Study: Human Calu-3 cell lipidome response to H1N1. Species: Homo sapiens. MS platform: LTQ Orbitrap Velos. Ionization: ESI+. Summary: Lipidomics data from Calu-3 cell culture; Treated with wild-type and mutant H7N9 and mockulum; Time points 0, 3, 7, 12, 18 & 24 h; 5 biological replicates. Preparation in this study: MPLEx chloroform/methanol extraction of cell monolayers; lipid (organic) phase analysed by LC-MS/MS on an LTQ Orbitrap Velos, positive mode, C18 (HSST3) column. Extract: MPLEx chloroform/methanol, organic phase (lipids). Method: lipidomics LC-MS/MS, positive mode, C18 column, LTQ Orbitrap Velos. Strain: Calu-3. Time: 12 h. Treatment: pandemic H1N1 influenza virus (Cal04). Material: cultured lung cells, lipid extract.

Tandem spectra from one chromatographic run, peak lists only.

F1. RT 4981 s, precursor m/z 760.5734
| m/z | rel. int. |
|---|---|
| 183.9979 | 100 |
| 184.8199 | 2 |
| 281.0052 | 6 |
| 282.1496 | 2 |
| 429.3721 | 3 |
| 431.2188 | 3 |
| 505.1297 | 8 |
| 505.9780 | 2 |
| 547.4265 | 9 |
| 619.6770 | 2 |
| 663.3230 | 2 |
| 675.2147 | 3 |
| 700.4465 | 8 |
| 701.5253 | 5 |
| 702.3789 | 5 |
| 703.1089 | 6 |
| 716.9172 | 2 |
| 724.7268 | 4 |
| 725.4067 | 3 |
| 731.8300 | 2 |
| 742.5487 | 15 |
| 743.5454 | 17 |

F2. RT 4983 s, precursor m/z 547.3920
| m/z | rel. int. |
|---|---|
| 263.0424 | 2 |
| 305.1087 | 100 |
| 323.0918 | 21 |
| 361.0323 | 4 |
| 416.6594 | 3 |
| 417.3621 | 4 |
| 435.1936 | 62 |
| 459.3913 | 2 |
| 462.5161 | 2 |
| 486.3543 | 3 |
| 487.1884 | 11 |
| 488.1164 | 4 |
| 489.1986 | 7 |
| 501.4858 | 2 |
| 504.3460 | 2 |
| 511.4011 | 3 |
| 529.3253 | 21 |
| 530.4330 | 50 |
| 538.8265 | 3 |

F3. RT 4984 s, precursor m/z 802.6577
| m/z | rel. int. |
|---|---|
| 184.0130 | 100 |
| 184.9732 | 2 |
| 520.2035 | 2 |
| 615.6815 | 2 |
| 619.7333 | 7 |
| 661.7373 | 4 |
| 679.6663 | 3 |
| 683.2877 | 3 |
| 702.6082 | 2 |
| 717.3481 | 5 |
| 742.4417 | 9 |
| 743.5902 | 3 |
| 766.1945 | 3 |
| 771.9183 | 3 |
| 785.2584 | 18 |

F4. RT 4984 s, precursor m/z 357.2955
| m/z | rel. int. |
|---|---|
| 95.0840 | 11 |
| 102.1079 | 7 |
| 109.0996 | 9 |
| 115.0373 | 100 |
| 116.9665 | 13 |
| 119.0843 | 7 |
| 121.0993 | 10 |
| 135.0529 | 7 |
| 135.0798 | 8 |
| 135.1130 | 8 |
| 205.9608 | 8 |
| 207.9708 | 19 |
| 224.9765 | 25 |
| 266.9969 | 8 |
| 272.9126 | 15 |
| 274.9642 | 10 |
| 285.0025 | 6 |
| 287.0023 | 38 |
| 290.9199 | 10 |
| 296.2906 | 8 |
| 339.2365 | 10 |
| 339.2599 | 9 |

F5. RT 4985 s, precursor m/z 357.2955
| m/z | rel. int. |
|---|---|
| 113.1270 | 11 |
| 115.1271 | 27 |
| 133.0477 | 28 |
| 161.1385 | 5 |
| 184.9164 | 6 |
| 227.0815 | 13 |
| 245.1468 | 78 |
| 257.1764 | 5 |
| 269.1701 | 16 |
| 283.2072 | 17 |
| 297.1363 | 39 |
| 298.2178 | 9 |
| 299.1429 | 17 |
| 311.2218 | 10 |
| 313.2781 | 5 |
| 314.2316 | 5 |
| 315.2946 | 17 |
| 321.0952 | 7 |
| 322.2124 | 10 |
| 325.3521 | 6 |
| 339.2039 | 100 |
| 340.2614 | 38 |

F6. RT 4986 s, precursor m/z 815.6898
| m/z | rel. int. |
|---|---|
| 184.0755 | 100 |
| 338.2355 | 8 |
| 545.3771 | 9 |
| 559.3817 | 26 |
| 571.2393 | 7 |
| 573.5728 | 25 |
| 587.5845 | 14 |
| 605.4130 | 8 |
| 691.6865 | 11 |
| 697.1532 | 14 |
| 699.4766 | 14 |
| 727.5186 | 10 |
| 755.5179 | 33 |
| 756.6321 | 30 |
| 758.1750 | 13 |
| 769.9382 | 23 |
| 771.4315 | 10 |
| 772.6497 | 12 |
| 784.6940 | 9 |
| 797.7037 | 79 |
| 798.5461 | 42 |
| 806.2632 | 20 |

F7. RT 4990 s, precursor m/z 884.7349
| m/z | rel. int. |
|---|---|
| 184.0180 | 100 |
| 184.9435 | 4 |
| 575.6788 | 2 |
| 627.6909 | 3 |
| 698.2423 | 3 |
| 796.1113 | 2 |
| 799.7052 | 3 |
| 813.0483 | 3 |
| 824.0284 | 4 |
| 824.7665 | 6 |
| 825.8063 | 5 |
| 826.9689 | 4 |
| 828.6442 | 2 |
| 848.8237 | 4 |
| 865.7219 | 4 |
| 866.7113 | 14 |
| 867.6633 | 10 |
| 876.2068 | 2 |

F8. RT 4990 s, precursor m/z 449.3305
| m/z | rel. int. |
|---|---|
| 103.9526 | 16 |
| 109.0997 | 19 |
| 115.8698 | 18 |
| 137.1147 | 15 |
| 137.9975 | 27 |
| 179.0242 | 90 |
| 223.9957 | 20 |
| 224.9421 | 19 |
| 224.9743 | 39 |
| 264.9777 | 36 |
| 265.0032 | 25 |
| 265.9823 | 45 |
| 266.9826 | 100 |
| 267.0070 | 31 |
| 304.9407 | 49 |
| 381.9502 | 23 |
| 391.2229 | 37 |
| 397.6726 | 19 |

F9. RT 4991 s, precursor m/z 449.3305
| m/z | rel. int. |
|---|---|
| 179.1537 | 9 |
| 267.1546 | 7 |
| 289.2186 | 10 |
| 290.1955 | 25 |
| 291.1925 | 13 |
| 353.3665 | 6 |
| 355.3508 | 6 |
| 364.2326 | 9 |
| 369.2406 | 6 |
| 371.3009 | 6 |
| 377.1986 | 9 |
| 389.1027 | 57 |
| 390.0901 | 8 |
| 391.0852 | 60 |
| 392.0685 | 14 |
| 393.2049 | 9 |
| 406.7606 | 17 |
| 410.9710 | 7 |
| 421.2817 | 6 |
| 431.3312 | 100 |
| 432.2288 | 24 |
| 440.1005 | 20 |

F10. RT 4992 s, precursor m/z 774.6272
| m/z | rel. int. |
|---|---|
| 183.9912 | 100 |
| 224.0820 | 2 |
| 339.1016 | 2 |
| 496.1276 | 3 |
| 505.0034 | 3 |
| 532.6283 | 2 |
| 545.5168 | 3 |
| 573.6453 | 4 |
| 590.5811 | 2 |
| 602.6438 | 2 |
| 612.6989 | 3 |
| 632.5056 | 2 |
| 672.5338 | 3 |
| 689.3336 | 3 |
| 714.4504 | 5 |
| 715.6406 | 4 |
| 716.4498 | 3 |
| 731.4666 | 4 |
| 738.7462 | 4 |
| 739.9514 | 3 |
| 756.4152 | 15 |
| 757.4757 | 7 |

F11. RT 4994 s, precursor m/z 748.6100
| m/z | rel. int. |
|---|---|
| 183.9793 | 100 |
| 184.9573 | 11 |
| 364.3218 | 15 |
| 385.3740 | 6 |
| 422.2726 | 7 |
| 510.4070 | 7 |
| 563.5270 | 11 |
| 566.8077 | 4 |
| 607.6909 | 11 |
| 663.5868 | 6 |
| 671.8967 | 4 |
| 688.3447 | 16 |
| 689.5546 | 10 |
| 690.2418 | 5 |
| 691.1276 | 9 |
| 712.5667 | 8 |
| 716.2949 | 4 |
| 729.6436 | 5 |
| 730.5287 | 26 |
| 731.2723 | 7 |
| 731.9604 | 6 |
| 739.4259 | 7 |

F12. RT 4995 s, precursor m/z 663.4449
| m/z | rel. int. |
|---|---|
| 439.1968 | 12 |
| 495.2586 | 100 |
| 551.3198 | 71 |
| 607.3814 | 19 |
| 663.4459 | 2 |

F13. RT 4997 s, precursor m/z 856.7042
| m/z | rel. int. |
|---|---|
| 183.9699 | 100 |
| 545.1169 | 2 |
| 588.5347 | 4 |
| 590.6512 | 2 |
| 592.5581 | 2 |
| 599.4334 | 3 |
| 771.2842 | 2 |
| 796.6721 | 3 |
| 797.6934 | 9 |
| 838.8376 | 8 |
| 839.6918 | 3 |

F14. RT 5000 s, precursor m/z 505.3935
| m/z | rel. int. |
|---|---|
| 227.2104 | 4 |
| 251.1797 | 4 |
| 302.2282 | 6 |
| 361.2238 | 8 |
| 401.2624 | 4 |
| 402.2769 | 4 |
| 423.2993 | 8 |
| 444.1335 | 6 |
| 445.1461 | 27 |
| 446.1843 | 7 |
| 447.4188 | 17 |
| 460.3090 | 5 |
| 461.3755 | 5 |
| 462.3278 | 8 |
| 463.3801 | 4 |
| 469.6918 | 8 |
| 475.2973 | 4 |
| 477.5571 | 10 |
| 485.1846 | 4 |
| 487.3893 | 100 |
| 488.3957 | 32 |
| 496.6949 | 37 |

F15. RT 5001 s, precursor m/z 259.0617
| m/z | rel. int. |
|---|---|
| 90.0662 | 22 |
| 121.1160 | 14 |
| 137.1309 | 12 |
| 147.1037 | 7 |
| 157.0948 | 18 |
| 173.1647 | 9 |
| 175.1388 | 24 |
| 185.1163 | 22 |
| 186.1981 | 14 |
| 187.1695 | 17 |
| 199.1129 | 47 |
| 199.9908 | 13 |
| 213.1354 | 25 |
| 215.0377 | 19 |
| 216.1974 | 11 |
| 217.0732 | 59 |
| 218.0983 | 13 |
| 226.9799 | 8 |
| 231.2113 | 20 |
| 240.1884 | 40 |
| 241.1219 | 100 |
| 242.1272 | 45 |

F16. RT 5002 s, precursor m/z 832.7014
| m/z | rel. int. |
|---|---|
| 184.0594 | 100 |
| 185.0384 | 15 |
| 186.1018 | 4 |
| 299.3533 | 3 |
| 355.1982 | 8 |
| 492.5795 | 4 |
| 561.9431 | 3 |
| 574.9449 | 3 |
| 604.8079 | 3 |
| 618.7729 | 3 |
| 649.7766 | 5 |
| 729.6204 | 3 |
| 745.7740 | 4 |
| 748.3817 | 3 |
| 772.4346 | 5 |
| 773.7155 | 9 |
| 774.7268 | 5 |
| 787.6720 | 3 |
| 795.6338 | 5 |
| 810.8972 | 6 |
| 814.6730 | 18 |
| 815.6980 | 13 |

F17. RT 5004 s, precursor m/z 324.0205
| m/z | rel. int. |
|---|---|
| 250.1482 | 5 |
| 263.9315 | 100 |
| 264.9337 | 43 |
| 265.9994 | 3 |
| 267.9723 | 5 |
| 282.1515 | 2 |
| 288.1908 | 3 |
| 305.1852 | 7 |
| 306.2882 | 14 |
| 307.0730 | 7 |
| 315.1079 | 2 |

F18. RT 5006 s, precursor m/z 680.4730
| m/z | rel. int. |
|---|---|
| 376.2756 | 6 |
| 395.3780 | 7 |
| 425.0898 | 7 |
| 521.6873 | 7 |
| 522.6020 | 6 |
| 551.6708 | 8 |
| 568.4036 | 10 |
| 594.9359 | 6 |
| 617.2534 | 7 |
| 620.2264 | 33 |
| 621.7397 | 31 |
| 622.5727 | 6 |
| 623.4070 | 10 |
| 624.4293 | 42 |
| 634.3235 | 6 |
| 636.3326 | 6 |
| 638.4024 | 7 |
| 648.5409 | 8 |
| 662.5063 | 100 |
| 663.5010 | 81 |
| 664.3916 | 11 |
| 671.0592 | 8 |

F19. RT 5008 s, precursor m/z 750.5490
| m/z | rel. int. |
|---|---|
| 91.0530 | 2 |
| 95.0840 | 4 |
| 119.0841 | 2 |
| 124.9981 | 5 |
| 184.0704 | 100 |
| 185.0737 | 21 |
| 186.0750 | 4 |
| 314.8976 | 6 |
| 315.8977 | 6 |
| 316.8985 | 12 |
| 387.2801 | 2 |
| 398.9894 | 10 |
| 399.9899 | 10 |
| 400.9908 | 24 |

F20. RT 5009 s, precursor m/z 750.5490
| m/z | rel. int. |
|---|---|
| 184.0659 | 57 |
| 361.3502 | 20 |
| 364.3251 | 54 |
| 379.2739 | 11 |
| 387.3612 | 35 |
| 390.3207 | 100 |
| 508.3707 | 13 |
| 565.4886 | 15 |
| 609.6276 | 13 |
| 664.9286 | 29 |
| 688.9181 | 22 |
| 690.1687 | 54 |
| 690.9387 | 22 |
| 692.0387 | 79 |
| 692.9895 | 66 |
| 705.6654 | 21 |
| 707.4847 | 34 |
| 714.5785 | 17 |
| 715.8010 | 24 |
| 731.9119 | 19 |
| 732.6370 | 100 |
| 733.5007 | 46 |

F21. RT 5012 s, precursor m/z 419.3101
| m/z | rel. int. |
|---|---|
| 109.0995 | 9 |
| 111.1160 | 5 |
| 117.0680 | 11 |
| 123.0010 | 4 |
| 123.0791 | 6 |
| 135.0783 | 27 |
| 149.0212 | 100 |
| 180.8026 | 5 |
| 224.9733 | 5 |
| 275.9671 | 13 |
| 318.9617 | 13 |
| 359.0380 | 6 |
| 360.8334 | 65 |
| 361.1736 | 7 |
| 377.0481 | 6 |
| 380.1628 | 5 |
| 401.3283 | 4 |

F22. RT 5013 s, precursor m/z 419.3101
| m/z | rel. int. |
|---|---|
| 71.1004 | 4 |
| 85.0989 | 8 |
| 127.1098 | 38 |
| 135.0558 | 3 |
| 149.0627 | 12 |
| 269.0478 | 2 |
| 275.0980 | 100 |
| 289.1918 | 3 |
| 293.1301 | 38 |
| 331.3441 | 4 |
| 345.3526 | 2 |
| 359.0160 | 19 |
| 360.0455 | 6 |
| 361.1042 | 11 |
| 362.1019 | 4 |
| 363.1072 | 3 |
| 373.2186 | 2 |
| 376.2920 | 4 |
| 377.2487 | 4 |
| 378.3029 | 3 |
| 401.3222 | 28 |
| 402.2890 | 12 |

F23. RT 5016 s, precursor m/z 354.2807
| m/z | rel. int. |
|---|---|
| 103.0285 | 100 |
| 164.1388 | 4 |
| 175.0963 | 88 |
| 176.0906 | 3 |
| 211.1526 | 4 |
| 222.1765 | 6 |
| 266.7610 | 9 |
| 280.1376 | 2 |
| 288.2705 | 2 |
| 290.8015 | 2 |
| 294.2467 | 8 |
| 295.0691 | 7 |
| 296.1950 | 7 |
| 308.2732 | 3 |
| 309.1578 | 4 |
| 312.0242 | 9 |
| 319.1918 | 3 |
| 326.1773 | 4 |
| 336.2123 | 46 |
| 337.3420 | 55 |
| 338.0662 | 3 |

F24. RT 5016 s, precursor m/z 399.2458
| m/z | rel. int. |
|---|---|
| 95.0845 | 6 |
| 98.9829 | 18 |
| 101.0585 | 13 |
| 101.0948 | 20 |
| 109.0998 | 7 |
| 111.0426 | 21 |
| 124.9983 | 10 |
| 129.0528 | 14 |
| 143.0082 | 25 |
| 199.0699 | 100 |
| 213.0511 | 25 |
| 267.1163 | 7 |
| 298.9024 | 5 |
| 299.1580 | 14 |
| 299.9034 | 5 |
| 312.8803 | 31 |
| 313.8817 | 20 |
| 314.8967 | 69 |
| 315.8979 | 49 |
| 325.1560 | 6 |
| 353.3155 | 5 |
| 381.3079 | 10 |

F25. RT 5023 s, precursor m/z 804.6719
| m/z | rel. int. |
|---|---|
| 183.9840 | 100 |
| 185.0372 | 7 |
| 278.1514 | 6 |
| 309.1801 | 4 |
| 441.3228 | 4 |
| 484.1080 | 3 |
| 507.4085 | 3 |
| 520.3313 | 4 |
| 552.3877 | 3 |
| 584.1385 | 3 |
| 591.5173 | 10 |
| 663.7358 | 7 |
| 667.4293 | 7 |
| 720.1600 | 4 |
| 744.5018 | 12 |
| 745.6188 | 15 |
| 747.8151 | 6 |
| 768.5525 | 4 |
| 782.7977 | 4 |
| 786.6738 | 23 |
| 787.4993 | 16 |
| 795.9260 | 8 |

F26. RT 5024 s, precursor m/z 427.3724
| m/z | rel. int. |
|---|---|
| 90.0257 | 2 |
| 95.0842 | 7 |
| 101.0584 | 64 |
| 109.0998 | 8 |
| 111.0425 | 100 |
| 121.0268 | 4 |
| 121.0996 | 6 |
| 123.1156 | 4 |
| 129.0528 | 37 |
| 139.1099 | 6 |
| 179.1027 | 4 |
| 182.9901 | 3 |
| 185.1138 | 4 |
| 203.1266 | 5 |
| 213.2663 | 3 |
| 234.1100 | 5 |
| 300.9486 | 8 |
| 312.9176 | 10 |
| 324.3277 | 5 |
| 353.1891 | 4 |

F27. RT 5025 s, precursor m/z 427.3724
| m/z | rel. int. |
|---|---|
| 111.0380 | 3 |
| 129.0160 | 15 |
| 185.1496 | 7 |
| 269.1497 | 100 |
| 287.1664 | 28 |
| 295.1236 | 3 |
| 297.2266 | 2 |
| 315.1974 | 7 |
| 367.0737 | 13 |
| 368.2380 | 2 |
| 369.0104 | 4 |
| 385.1279 | 4 |
| 409.2676 | 16 |
| 410.2088 | 11 |
| 427.3699 | 9 |

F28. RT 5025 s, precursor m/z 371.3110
| m/z | rel. int. |
|---|---|
| 101.0583 | 28 |
| 104.9910 | 13 |
| 106.0851 | 12 |
| 111.0425 | 75 |
| 116.9666 | 16 |
| 129.0528 | 79 |
| 133.0840 | 34 |
| 147.0630 | 17 |
| 177.1091 | 5 |
| 181.0817 | 4 |
| 195.0329 | 100 |
| 224.9737 | 6 |
| 266.9973 | 7 |
| 268.2599 | 14 |
| 285.0053 | 35 |
| 285.9006 | 13 |
| 310.9931 | 10 |
| 328.8964 | 8 |
| 329.0032 | 8 |
| 353.2386 | 5 |
| 355.0649 | 37 |
| 371.3143 | 31 |

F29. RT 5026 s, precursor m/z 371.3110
| m/z | rel. int. |
|---|---|
| 111.0904 | 5 |
| 128.9947 | 25 |
| 147.0264 | 22 |
| 195.0356 | 2 |
| 241.1467 | 33 |
| 259.1661 | 100 |
| 268.2729 | 5 |
| 283.1404 | 2 |
| 289.0566 | 3 |
| 311.0075 | 12 |
| 313.1906 | 3 |
| 327.0705 | 3 |
| 328.1451 | 2 |
| 329.0474 | 4 |
| 335.2122 | 3 |
| 353.2284 | 16 |
| 354.2838 | 10 |
| 355.0808 | 42 |
| 362.7636 | 3 |

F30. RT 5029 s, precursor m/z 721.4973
| m/z | rel. int. |
|---|---|
| 183.9697 | 100 |
| 185.0526 | 8 |
| 371.4126 | 7 |
| 483.5465 | 7 |
| 539.2192 | 6 |
| 591.3661 | 6 |
| 593.4843 | 6 |
| 595.3542 | 7 |
| 635.8495 | 7 |
| 641.5143 | 6 |
| 647.6364 | 7 |
| 657.6205 | 6 |
| 661.3544 | 57 |
| 662.2734 | 6 |
| 675.5975 | 6 |
| 677.3024 | 12 |
| 680.3500 | 7 |
| 686.1942 | 6 |
| 689.7623 | 10 |
| 702.6357 | 9 |
| 703.3701 | 69 |
| 704.4454 | 33 |

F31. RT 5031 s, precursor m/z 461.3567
| m/z | rel. int. |
|---|---|
| 95.0844 | 11 |
| 97.0999 | 6 |
| 109.1002 | 8 |
| 118.9141 | 5 |
| 133.0845 | 6 |
| 137.9985 | 14 |
| 149.0212 | 46 |
| 161.9979 | 8 |
| 179.0241 | 31 |
| 197.0344 | 5 |
| 207.9628 | 9 |
| 222.9731 | 100 |
| 223.9749 | 32 |
| 224.9762 | 14 |
| 257.1218 | 5 |
| 401.2420 | 5 |
| 403.2246 | 12 |
| 405.2180 | 5 |
| 414.1417 | 5 |
| 443.8731 | 5 |
| 458.0077 | 5 |
| 459.1829 | 16 |

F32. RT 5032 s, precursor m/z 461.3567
| m/z | rel. int. |
|---|---|
| 99.0817 | 9 |
| 141.1396 | 12 |
| 155.1998 | 11 |
| 275.1650 | 7 |
| 289.1864 | 28 |
| 303.2333 | 28 |
| 363.3159 | 7 |
| 387.2596 | 7 |
| 390.4311 | 7 |
| 401.1895 | 48 |
| 402.1352 | 11 |
| 403.2909 | 83 |
| 416.7111 | 13 |
| 417.3613 | 7 |
| 418.4592 | 8 |
| 419.2890 | 9 |
| 420.0613 | 8 |
| 425.3068 | 9 |
| 429.3489 | 12 |
| 443.2850 | 87 |
| 444.2455 | 49 |
| 461.3602 | 100 |

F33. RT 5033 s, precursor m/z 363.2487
| m/z | rel. int. |
|---|---|
| 95.0843 | 9 |
| 109.0997 | 10 |
| 123.1155 | 9 |
| 133.0838 | 6 |
| 139.9956 | 11 |
| 149.0210 | 49 |
| 181.0209 | 6 |
| 207.9653 | 7 |
| 220.9440 | 64 |
| 222.9735 | 17 |
| 223.9755 | 12 |
| 224.9747 | 17 |
| 242.9410 | 100 |
| 251.0429 | 19 |
| 262.9909 | 60 |
| 264.9968 | 10 |
| 266.9734 | 6 |
| 266.9986 | 61 |
| 302.9706 | 9 |
| 305.0368 | 63 |
| 307.1051 | 14 |
| 345.1854 | 7 |

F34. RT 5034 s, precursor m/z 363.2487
| m/z | rel. int. |
|---|---|
| 99.0515 | 39 |
| 148.9750 | 23 |
| 195.0987 | 5 |
| 246.9931 | 100 |
| 265.1975 | 15 |
| 275.1227 | 4 |
| 277.9183 | 3 |
| 289.1675 | 2 |
| 302.3585 | 4 |
| 303.0019 | 49 |
| 303.9221 | 16 |
| 305.0619 | 39 |
| 306.1262 | 5 |
| 307.0146 | 4 |
| 319.2552 | 3 |
| 320.2876 | 4 |
| 321.1561 | 8 |
| 327.2547 | 7 |
| 335.3010 | 2 |
| 345.1576 | 38 |
| 346.1463 | 12 |
| 355.2846 | 5 |

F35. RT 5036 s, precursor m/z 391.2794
| m/z | rel. int. |
|---|---|
| 71.0909 | 6 |
| 113.0804 | 21 |
| 148.9300 | 73 |
| 166.9448 | 16 |
| 260.9864 | 21 |
| 279.0786 | 100 |
| 330.9989 | 3 |
| 333.1825 | 3 |
| 373.3629 | 8 |

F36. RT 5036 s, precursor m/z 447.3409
| m/z | rel. int. |
|---|---|
| 149.0211 | 100 |
| 167.0271 | 4 |
| 205.9610 | 5 |
| 211.7764 | 3 |
| 222.9623 | 3 |
| 222.9702 | 3 |
| 260.3210 | 3 |
| 266.0043 | 4 |
| 359.9058 | 3 |
| 378.2537 | 3 |

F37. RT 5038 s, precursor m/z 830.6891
| m/z | rel. int. |
|---|---|
| 183.9716 | 100 |
| 573.6703 | 2 |
| 689.7570 | 3 |
| 771.8774 | 3 |
| 794.7886 | 2 |
| 813.2239 | 5 |

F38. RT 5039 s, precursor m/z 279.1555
| m/z | rel. int. |
|---|---|
| 95.0844 | 37 |
| 107.0839 | 17 |
| 109.0997 | 35 |
| 116.9666 | 14 |
| 121.0995 | 22 |
| 123.0786 | 20 |
| 123.1152 | 18 |
| 135.1147 | 18 |
| 137.0942 | 15 |
| 137.1307 | 15 |
| 149.0212 | 100 |
| 201.0433 | 66 |
| 205.9706 | 35 |
| 206.9713 | 26 |
| 207.9712 | 36 |
| 208.9812 | 15 |
| 218.9052 | 26 |
| 219.0382 | 60 |
| 222.9733 | 31 |
| 235.9987 | 15 |
| 236.9999 | 20 |
| 261.1595 | 33 |

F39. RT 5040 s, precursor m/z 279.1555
| m/z | rel. int. |
|---|---|
| 123.1149 | 8 |
| 137.0555 | 11 |
| 149.0391 | 23 |
| 163.1664 | 8 |
| 165.0344 | 9 |
| 167.0133 | 32 |
| 181.1821 | 8 |
| 191.1307 | 7 |
| 201.0356 | 7 |
| 204.1786 | 9 |
| 205.0830 | 100 |
| 209.1962 | 8 |
| 219.2119 | 31 |
| 221.0839 | 30 |
| 223.1025 | 11 |
| 224.2655 | 8 |
| 233.1629 | 7 |
| 243.2028 | 25 |
| 250.9424 | 17 |
| 261.2566 | 79 |
| 262.1496 | 9 |
| 262.9466 | 7 |

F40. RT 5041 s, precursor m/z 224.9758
| m/z | rel. int. |
|---|---|
| 121.1021 | 4 |
| 123.1071 | 9 |
| 124.0678 | 9 |
| 127.1053 | 2 |
| 137.0952 | 5 |
| 140.9777 | 2 |
| 143.1709 | 5 |
| 150.1566 | 13 |
| 159.0376 | 6 |
| 164.1548 | 3 |
| 165.0738 | 23 |
| 167.1254 | 3 |
| 178.0115 | 3 |
| 179.0163 | 47 |
| 181.2218 | 6 |
| 182.2048 | 24 |
| 183.0815 | 7 |
| 184.0312 | 20 |
| 189.1977 | 3 |
| 193.0464 | 3 |
| 197.1300 | 10 |
| 207.1946 | 100 |

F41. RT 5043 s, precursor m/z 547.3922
| m/z | rel. int. |
|---|---|
| 109.0996 | 3 |
| 121.0630 | 2 |
| 123.1144 | 2 |
| 133.0840 | 10 |
| 165.0880 | 2 |
| 177.1095 | 3 |
| 179.0242 | 2 |
| 193.0098 | 13 |
| 248.2042 | 2 |
| 263.0150 | 11 |
| 291.2273 | 3 |
| 292.2333 | 2 |
| 305.1339 | 100 |
| 467.2128 | 4 |

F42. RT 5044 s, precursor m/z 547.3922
| m/z | rel. int. |
|---|---|
| 305.0781 | 100 |
| 323.0486 | 15 |
| 361.2350 | 2 |
| 417.1912 | 8 |
| 435.1990 | 52 |
| 487.2908 | 15 |
| 488.2906 | 4 |
| 489.3016 | 11 |
| 490.0833 | 2 |
| 503.3469 | 3 |
| 511.4621 | 3 |
| 528.6396 | 2 |
| 529.3817 | 23 |
| 530.4394 | 48 |
| 538.7767 | 4 |

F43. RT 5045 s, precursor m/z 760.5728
| m/z | rel. int. |
|---|---|
| 183.9917 | 100 |
| 281.1404 | 5 |
| 283.1235 | 2 |
| 343.1739 | 2 |
| 431.1292 | 3 |
| 505.1352 | 6 |
| 547.3993 | 9 |
| 619.7256 | 3 |
| 699.9116 | 3 |
| 700.7207 | 4 |
| 701.7351 | 4 |
| 702.5660 | 2 |
| 703.2148 | 5 |
| 725.4938 | 3 |
| 729.4480 | 2 |
| 742.0793 | 9 |
| 742.8280 | 12 |
| 743.6622 | 12 |
| 751.4895 | 4 |

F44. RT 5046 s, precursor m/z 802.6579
| m/z | rel. int. |
|---|---|
| 183.9768 | 100 |
| 425.2742 | 3 |
| 520.3834 | 3 |
| 546.4886 | 4 |
| 616.5507 | 4 |
| 634.3642 | 4 |
| 639.9792 | 5 |
| 662.6935 | 2 |
| 698.5709 | 3 |
| 726.5592 | 3 |
| 733.6205 | 4 |
| 737.5186 | 3 |
| 740.2841 | 5 |
| 742.4312 | 14 |
| 743.0482 | 2 |
| 745.0750 | 3 |
| 746.6217 | 3 |
| 758.6339 | 3 |
| 759.5992 | 6 |
| 779.1038 | 2 |
| 784.4559 | 20 |
| 785.5784 | 11 |

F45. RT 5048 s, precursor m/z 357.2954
| m/z | rel. int. |
|---|---|
| 115.0887 | 32 |
| 129.1246 | 8 |
| 133.0701 | 18 |
| 211.1261 | 7 |
| 225.1473 | 8 |
| 226.9785 | 16 |
| 245.1899 | 100 |
| 269.1376 | 18 |
| 283.1082 | 22 |
| 287.0771 | 7 |
| 297.1037 | 31 |
| 298.2862 | 13 |
| 299.1343 | 8 |
| 300.2549 | 9 |
| 311.1796 | 22 |
| 313.0455 | 13 |
| 315.2352 | 17 |
| 321.2874 | 29 |
| 329.0766 | 6 |
| 339.2549 | 91 |
| 340.3404 | 49 |
| 348.7722 | 9 |

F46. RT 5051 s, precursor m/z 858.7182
| m/z | rel. int. |
|---|---|
| 184.0220 | 100 |
| 185.0202 | 3 |
| 594.5192 | 2 |
| 601.8275 | 2 |
| 724.4988 | 2 |
| 798.0159 | 2 |
| 799.8040 | 3 |
| 801.1130 | 4 |
| 840.5560 | 7 |
| 841.6754 | 9 |

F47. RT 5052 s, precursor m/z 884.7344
| m/z | rel. int. |
|---|---|
| 183.9636 | 100 |
| 184.7956 | 4 |
| 478.4281 | 6 |
| 521.2641 | 3 |
| 592.6896 | 3 |
| 599.5247 | 3 |
| 628.5649 | 3 |
| 699.4191 | 3 |
| 701.6836 | 3 |
| 709.7703 | 3 |
| 763.0314 | 3 |
| 796.8785 | 3 |
| 799.5527 | 5 |
| 824.5493 | 10 |
| 825.7601 | 6 |
| 827.0682 | 7 |
| 840.7020 | 3 |
| 841.3647 | 4 |
| 866.6348 | 30 |
| 867.4456 | 16 |
| 868.7612 | 3 |
| 876.0421 | 3 |

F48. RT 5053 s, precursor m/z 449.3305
| m/z | rel. int. |
|---|---|
| 141.1289 | 12 |
| 165.1448 | 7 |
| 179.1761 | 12 |
| 267.0234 | 6 |
| 289.2069 | 10 |
| 290.1881 | 12 |
| 291.2035 | 5 |
| 308.3474 | 8 |
| 309.3680 | 8 |
| 337.3113 | 5 |
| 371.3875 | 5 |
| 379.2826 | 10 |
| 389.0977 | 70 |
| 391.1004 | 50 |
| 392.3476 | 5 |
| 405.8241 | 17 |
| 413.1934 | 14 |
| 417.5005 | 6 |
| 428.4671 | 6 |
| 431.3324 | 100 |
| 432.3024 | 32 |
| 433.2427 | 11 |

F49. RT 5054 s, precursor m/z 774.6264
| m/z | rel. int. |
|---|---|
| 183.9888 | 100 |
| 484.3703 | 3 |
| 500.1993 | 2 |
| 518.5644 | 4 |
| 536.5768 | 4 |
| 611.5269 | 4 |
| 714.4832 | 4 |
| 715.5488 | 2 |
| 716.5168 | 4 |
| 728.9916 | 2 |
| 731.6324 | 12 |
| 738.5580 | 5 |
| 746.3751 | 2 |
| 756.6666 | 16 |
| 757.6698 | 7 |
| 759.6404 | 3 |
| 762.3030 | 3 |
| 765.3335 | 3 |

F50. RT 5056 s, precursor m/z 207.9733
| m/z | rel. int. |
|---|---|
| 102.1098 | 14 |
| 116.0907 | 8 |
| 148.0445 | 9 |
| 163.1190 | 16 |
| 164.0915 | 7 |
| 179.0387 | 12 |
| 189.1870 | 47 |
| 190.1163 | 100 |
| 191.0787 | 53 |
| 193.0731 | 4 |

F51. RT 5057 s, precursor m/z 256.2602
| m/z | rel. int. |
|---|---|
| 124.0630 | 4 |
| 155.1740 | 3 |
| 165.1315 | 4 |
| 170.1543 | 7 |
| 175.1652 | 5 |
| 178.1821 | 14 |
| 181.0892 | 4 |
| 182.0232 | 6 |
| 186.2401 | 5 |
| 192.1878 | 3 |
| 196.1427 | 46 |
| 197.2325 | 6 |
| 198.1718 | 12 |
| 210.1286 | 8 |
| 211.1687 | 6 |
| 213.1288 | 7 |
| 214.0913 | 11 |
| 215.0063 | 4 |
| 220.1586 | 24 |
| 228.2361 | 12 |
| 238.1088 | 100 |
| 239.1552 | 72 |

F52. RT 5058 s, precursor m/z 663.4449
| m/z | rel. int. |
|---|---|
| 439.1970 | 13 |
| 495.2586 | 100 |
| 551.3198 | 73 |
| 607.3815 | 20 |

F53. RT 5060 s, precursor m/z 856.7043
| m/z | rel. int. |
|---|---|
| 184.0387 | 100 |
| 588.7003 | 2 |
| 599.6129 | 3 |
| 770.8989 | 2 |
| 796.8331 | 7 |
| 797.9496 | 9 |
| 838.6758 | 7 |
| 839.7109 | 6 |

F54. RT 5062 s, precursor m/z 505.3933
| m/z | rel. int. |
|---|---|
| 345.8143 | 6 |
| 411.4554 | 11 |
| 417.3606 | 6 |
| 420.1028 | 6 |
| 421.4644 | 4 |
| 427.3884 | 7 |
| 431.1412 | 5 |
| 445.2498 | 54 |
| 446.2760 | 6 |
| 447.2903 | 31 |
| 448.2837 | 7 |
| 449.6923 | 5 |
| 461.2495 | 10 |
| 462.4527 | 10 |
| 463.2805 | 9 |
| 469.4673 | 7 |
| 475.2413 | 6 |
| 487.4203 | 100 |
| 488.4256 | 45 |
| 489.3458 | 11 |
| 496.3539 | 11 |
| 496.9844 | 12 |

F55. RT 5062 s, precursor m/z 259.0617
| m/z | rel. int. |
|---|---|
| 90.0535 | 1 |
| 114.9120 | 8 |
| 116.9666 | 5 |
| 117.0282 | 1 |
| 121.0265 | 3 |
| 132.9620 | 1 |
| 156.9582 | 7 |
| 157.0577 | 1 |
| 158.9963 | 1 |
| 174.8495 | 2 |
| 175.1098 | 1 |
| 199.1046 | 1 |
| 200.8976 | 1 |
| 201.1614 | 1 |
| 203.1047 | 1 |
| 216.8978 | 1 |
| 217.0147 | 13 |
| 230.2451 | 2 |
| 231.1073 | 1 |
| 240.2644 | 2 |
| 241.1524 | 1 |
| 259.0616 | 100 |

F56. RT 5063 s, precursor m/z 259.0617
| m/z | rel. int. |
|---|---|
| 90.1179 | 20 |
| 135.0424 | 18 |
| 155.1674 | 16 |
| 156.9946 | 55 |
| 159.0459 | 14 |
| 171.1150 | 21 |
| 174.9451 | 26 |
| 184.1913 | 14 |
| 185.1218 | 32 |
| 199.0708 | 47 |
| 203.0735 | 32 |
| 212.2076 | 22 |
| 215.1280 | 38 |
| 216.1188 | 24 |
| 217.0348 | 81 |
| 218.1048 | 28 |
| 227.0699 | 15 |
| 230.2825 | 41 |
| 231.2395 | 48 |
| 231.9117 | 25 |
| 241.0936 | 100 |
| 242.1169 | 50 |

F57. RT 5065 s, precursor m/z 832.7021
| m/z | rel. int. |
|---|---|
| 184.0284 | 100 |
| 184.9677 | 16 |
| 185.9769 | 3 |
| 280.9846 | 7 |
| 296.3465 | 5 |
| 355.1472 | 11 |
| 523.4164 | 4 |
| 547.5049 | 3 |
| 554.3085 | 3 |
| 576.7761 | 3 |
| 649.7135 | 7 |
| 685.3250 | 3 |
| 706.7615 | 5 |
| 745.7338 | 6 |
| 760.5190 | 4 |
| 772.6268 | 7 |
| 773.5466 | 10 |
| 790.2539 | 4 |
| 796.8219 | 3 |
| 802.4431 | 6 |
| 814.7152 | 18 |
| 815.8317 | 9 |

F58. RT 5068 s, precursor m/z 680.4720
| m/z | rel. int. |
|---|---|
| 280.8371 | 6 |
| 311.2670 | 6 |
| 549.3580 | 7 |
| 552.3407 | 9 |
| 568.3514 | 15 |
| 578.3157 | 7 |
| 584.3956 | 10 |
| 597.4908 | 5 |
| 605.2139 | 7 |
| 606.9804 | 8 |
| 617.1268 | 11 |
| 620.3244 | 39 |
| 621.9088 | 23 |
| 622.5917 | 16 |
| 624.4339 | 37 |
| 638.5040 | 5 |
| 644.5963 | 8 |
| 645.5353 | 9 |
| 661.3798 | 5 |
| 662.4678 | 74 |
| 663.4822 | 100 |
| 671.5029 | 8 |

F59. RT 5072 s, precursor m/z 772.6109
| m/z | rel. int. |
|---|---|
| 184.0475 | 100 |
| 423.1409 | 3 |
| 504.4450 | 4 |
| 506.8393 | 4 |
| 509.5572 | 4 |
| 515.5362 | 4 |
| 544.3286 | 4 |
| 571.4764 | 3 |
| 579.5356 | 4 |
| 598.2551 | 5 |
| 631.7606 | 12 |
| 649.7170 | 3 |
| 687.5056 | 4 |
| 712.4751 | 12 |
| 713.6973 | 12 |
| 718.4495 | 5 |
| 729.5908 | 3 |
| 736.5060 | 5 |
| 751.6511 | 5 |
| 754.7594 | 39 |
| 755.7913 | 15 |
| 764.0103 | 11 |

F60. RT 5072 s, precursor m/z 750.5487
| m/z | rel. int. |
|---|---|
| 95.0840 | 2 |
| 124.9975 | 2 |
| 184.0705 | 100 |
| 185.0741 | 20 |
| 186.0748 | 8 |
| 316.9003 | 5 |
| 387.2842 | 4 |
| 390.2665 | 2 |
| 398.9885 | 15 |
| 399.9912 | 12 |
| 400.9913 | 29 |
| 750.5376 | 3 |

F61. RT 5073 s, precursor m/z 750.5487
| m/z | rel. int. |
|---|---|
| 184.0333 | 79 |
| 185.0115 | 17 |
| 361.4038 | 14 |
| 387.3115 | 11 |
| 390.3272 | 40 |
| 464.4943 | 10 |
| 580.5172 | 11 |
| 609.7064 | 10 |
| 620.4532 | 13 |
| 652.6134 | 22 |
| 664.6428 | 19 |
| 665.3345 | 14 |
| 666.1740 | 11 |
| 690.8682 | 36 |
| 692.0692 | 100 |
| 692.9786 | 54 |
| 705.6393 | 10 |
| 706.5787 | 16 |
| 707.5695 | 35 |
| 715.5081 | 19 |
| 732.1915 | 79 |
| 733.3693 | 64 |

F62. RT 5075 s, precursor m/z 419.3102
| m/z | rel. int. |
|---|---|
| 117.0011 | 5 |
| 117.0679 | 9 |
| 117.0796 | 5 |
| 130.0449 | 5 |
| 135.0787 | 28 |
| 142.1541 | 4 |
| 144.1704 | 5 |
| 149.0213 | 100 |
| 206.8945 | 5 |
| 275.9691 | 8 |
| 287.2987 | 5 |
| 296.2998 | 4 |
| 314.3047 | 4 |
| 316.9408 | 6 |
| 316.9951 | 5 |
| 318.9632 | 16 |
| 346.8645 | 6 |
| 359.0386 | 6 |
| 360.8344 | 69 |
| 401.2528 | 6 |

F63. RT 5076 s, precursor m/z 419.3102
| m/z | rel. int. |
|---|---|
| 127.1046 | 40 |
| 148.9421 | 21 |
| 205.0812 | 4 |
| 219.0586 | 2 |
| 271.1672 | 2 |
| 275.0223 | 100 |
| 289.1769 | 4 |
| 293.1770 | 33 |
| 331.2936 | 2 |
| 359.0716 | 18 |
| 360.0264 | 3 |
| 361.0616 | 7 |
| 363.3264 | 3 |
| 376.9312 | 4 |
| 378.2854 | 2 |
| 384.2937 | 3 |
| 401.3632 | 21 |
| 402.2225 | 14 |
